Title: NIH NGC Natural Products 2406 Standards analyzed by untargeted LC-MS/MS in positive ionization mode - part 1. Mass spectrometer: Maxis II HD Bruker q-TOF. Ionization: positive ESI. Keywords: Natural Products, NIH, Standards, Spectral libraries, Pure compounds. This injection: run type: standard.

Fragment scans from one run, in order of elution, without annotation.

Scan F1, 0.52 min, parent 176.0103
mz_array: [77.905, 78.009, 79.021, 86.002, 86.031, 86.991, 88.978, 95.008, 96.008, 101.978, 103.009, 104.016, 104.140, 106.996, 116.005, 125.012]
intensity_array: [1213, 1184, 1207, 2763, 1144, 2130, 1088, 9999, 1269, 1257, 1858, 7499, 532, 1184, 5097, 889]

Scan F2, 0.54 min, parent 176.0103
mz_array: [76.999, 77.987, 86.003, 88.004, 95.010, 104.015, 107.987, 116.005, 125.009, 146.005, 153.011, 157.145]
intensity_array: [455, 455, 854, 790, 9999, 4184, 648, 2800, 313, 829, 406, 525]

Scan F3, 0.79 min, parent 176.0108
mz_array: [86.004, 95.008, 104.015, 116.004, 125.010]
intensity_array: [2534, 7270, 9999, 1296, 2959]

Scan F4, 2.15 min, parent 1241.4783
mz_array: [85.029, 91.037, 99.044, 100.047, 111.043, 117.055, 129.056, 147.064, 165.076, 225.076, 243.084, 245.101, 261.091, 263.112, 264.114, 343.137, 344.133, 361.150, 362.154, 505.191, 603.229, 621.242]
intensity_array: [508, 390, 9999, 558, 803, 1860, 1213, 915, 2143, 343, 392, 1363, 505, 3767, 405, 1988, 443, 5165, 316, 829, 1616, 1265]

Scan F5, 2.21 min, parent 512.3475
mz_array: [86.060, 86.097, 100.073, 103.854, 114.090, 126.054, 142.085, 178.029, 183.033, 183.149, 189.121, 206.045, 211.142, 212.148, 227.142, 253.054, 324.150, 324.230, 325.233, 337.225, 376.045, 409.279]
intensity_array: [216, 3728, 265, 230, 796, 262, 213, 211, 230, 4726, 220, 275, 1604, 442, 211, 243, 213, 9999, 2673, 365, 316, 1291]

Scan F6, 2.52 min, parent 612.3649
mz_array: [157.096, 168.103, 183.150, 184.095, 199.144, 204.085, 212.091, 289.136, 301.145, 340.182, 358.195, 386.191, 414.222, 453.276, 471.280, 472.274, 481.265, 499.275, 500.278, 527.310, 594.346, 612.359]
intensity_array: [301, 340, 282, 304, 411, 622, 1092, 768, 357, 223, 510, 929, 218, 294, 1565, 266, 262, 3369, 854, 306, 294, 9999]

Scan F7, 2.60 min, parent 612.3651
mz_array: [86.096, 114.055, 157.097, 168.102, 183.150, 184.095, 204.087, 210.146, 212.091, 255.137, 273.145, 289.138, 301.137, 358.197, 386.192, 387.197, 453.272, 471.281, 499.277, 500.279, 594.347, 612.359]
intensity_array: [451, 614, 867, 731, 622, 735, 1318, 384, 1694, 410, 366, 2251, 631, 1008, 2614, 388, 587, 1822, 4506, 791, 376, 9999]

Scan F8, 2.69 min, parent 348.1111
mz_array: [77.038, 89.038, 91.057, 95.049, 104.057, 105.032, 111.043, 128.060, 129.074, 134.057, 144.084, 153.063, 155.033, 156.035, 170.100, 171.085, 185.049, 193.050, 196.074, 197.061, 227.069, 252.068]
intensity_array: [532, 750, 458, 1120, 1208, 5268, 566, 662, 540, 847, 571, 506, 9999, 1214, 523, 1194, 796, 455, 455, 551, 460, 472]

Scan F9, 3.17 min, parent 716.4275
mz_array: [86.060, 86.096, 87.102, 111.044, 116.066, 120.079, 121.079, 186.153, 214.115, 214.144, 215.147, 219.146, 242.100, 242.138, 243.139, 247.144, 389.207, 390.204, 488.277, 489.283, 601.364, 602.361]
intensity_array: [476, 2641, 255, 223, 436, 4475, 348, 476, 359, 9999, 601, 269, 246, 5268, 313, 418, 5375, 372, 5937, 1532, 2522, 441]

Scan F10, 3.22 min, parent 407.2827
mz_array: [93.070, 95.086, 107.086, 109.104, 119.086, 123.080, 123.115, 125.024, 133.098, 151.077, 153.053, 163.148, 167.071, 169.086, 170.088, 175.149, 203.177, 207.103, 221.117, 223.133, 277.144, 279.158]
intensity_array: [2649, 4011, 3257, 2293, 2187, 3361, 2206, 5576, 4877, 3676, 2401, 5307, 2012, 6655, 2182, 3449, 2309, 3667, 2141, 6337, 3850, 9999]

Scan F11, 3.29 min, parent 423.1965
mz_array: [95.077, 119.086, 125.018, 133.097, 135.116, 136.043, 156.076, 187.152, 196.999, 199.014, 200.021, 201.014, 212.082, 231.180, 239.045, 265.060, 279.185, 294.182, 319.126, 321.105, 324.031, 405.196]
intensity_array: [352, 406, 476, 418, 328, 721, 638, 476, 1312, 9999, 848, 1439, 408, 400, 861, 422, 318, 293, 687, 309, 391, 314]

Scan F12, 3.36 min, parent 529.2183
mz_array: [84.872, 107.085, 108.046, 124.036, 127.076, 141.127, 160.097, 173.204, 187.019, 200.031, 200.062, 201.035, 251.121, 264.132, 288.085, 352.090, 352.173, 353.178, 446.135, 458.703, 493.161, 529.215]
intensity_array: [955, 959, 1576, 1706, 2376, 955, 1245, 1109, 652, 9999, 697, 1032, 959, 801, 1199, 1258, 8188, 1788, 643, 1579, 837, 9272]

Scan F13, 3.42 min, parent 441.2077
mz_array: [110.986, 131.082, 135.117, 143.023, 171.020, 173.016, 196.998, 199.014, 200.013, 201.012, 225.025, 235.012, 237.030, 239.023, 251.041, 265.064, 277.058, 291.082, 303.068, 319.107, 388.168, 405.180]
intensity_array: [679, 726, 620, 554, 594, 757, 2044, 9999, 728, 1620, 726, 616, 2732, 651, 726, 969, 876, 572, 761, 1489, 620, 882]

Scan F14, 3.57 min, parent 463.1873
mz_array: [95.048, 126.056, 136.039, 201.012, 201.161, 219.071, 220.992, 265.172, 294.990, 302.267, 311.121, 428.208, 445.146, 463.183]
intensity_array: [359, 443, 489, 322, 345, 311, 251, 1005, 171, 301, 355, 305, 278, 9999]

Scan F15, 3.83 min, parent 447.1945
mz_array: [107.081, 173.018, 190.166, 201.009, 202.016, 220.996, 221.993, 248.975, 249.180, 250.183, 253.288, 265.146, 294.971, 369.191, 420.413, 447.192]
intensity_array: [82, 144, 105, 76, 74, 1042, 179, 89, 191, 77, 118, 65, 158, 55, 132, 9999]

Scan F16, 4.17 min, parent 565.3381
mz_array: [96.991, 107.085, 112.013, 164.065, 213.075, 259.117, 301.117, 480.210, 480.252, 507.323, 508.259, 521.277, 565.338]
intensity_array: [279, 306, 407, 306, 297, 402, 267, 313, 506, 1307, 225, 315, 9999]

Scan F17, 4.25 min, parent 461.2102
mz_array: [198.032, 220.996, 240.015, 263.196, 461.205]
intensity_array: [249, 1579, 378, 174, 9999]
